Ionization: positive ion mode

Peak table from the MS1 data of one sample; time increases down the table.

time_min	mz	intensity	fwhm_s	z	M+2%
19.77	382.029	1.9e4	8	-	-
19.77	249.206	1.5e4	44	-	-
19.77	1104.705	1.0e4	22	-	-
19.77	536.227	9.2e3	19	-	-
19.82	322.092	5.5e4	12	-	-
19.82	1082.317	4.4e4	8	-	-
19.82	930.365	3.2e4	14	1	-
19.82	224.186	1.4e4	16	-	-
19.82	199.029	1.3e4	49	-	-
19.82	607.264	1.3e4	58	-	-
19.82	188.020	1.3e4	23	-	-
19.82	1119.648	1.1e4	193	-	-
19.85	339.118	2.4e4	12	-	-
19.85	188.016	1.8e4	91	-	-
19.85	322.090	1.5e4	14	-	-
19.85	322.085	9.7e3	12	-	-
19.88	1140.654	1.3e4	14	-	-
19.88	309.997	1.1e4	28	-	-
19.88	1101.736	8.9e3	18	-	-
19.91	494.147	1.5e4	20	-	-
19.91	657.265	9.5e3	25	-	-
19.94	556.105	4.8e4	9	-	-
19.94	391.135	3.1e4	8	-	-
19.94	224.185	1.9e4	23	-	-
20.00	876.259	6.0e4	9	-	-
20.00	249.206	1.6e4	14	-	-
20.00	610.211	1.3e4	66	-	-
20.00	391.284	9.8e3	22	-	-
20.05	188.017	2.0e4	11	-	-
20.05	198.185	1.3e4	18	-	-
20.05	610.296	1.3e4	21	-	-
20.08	236.184	5.6e4	12	-	-
20.08	531.110	4.2e4	8	-	-
20.08	189.017	9.6e3	65	-	-
20.11	266.232	3.8e4	18	-	-
20.11	1495.838	1.2e4	13	-	-
20.11	117.589	1.0e4	57	-	-
20.15	382.029	1.9e4	30	-	-
20.15	377.046	9.1e3	42	-	-
20.21	339.104	2.6e4	10	1	-
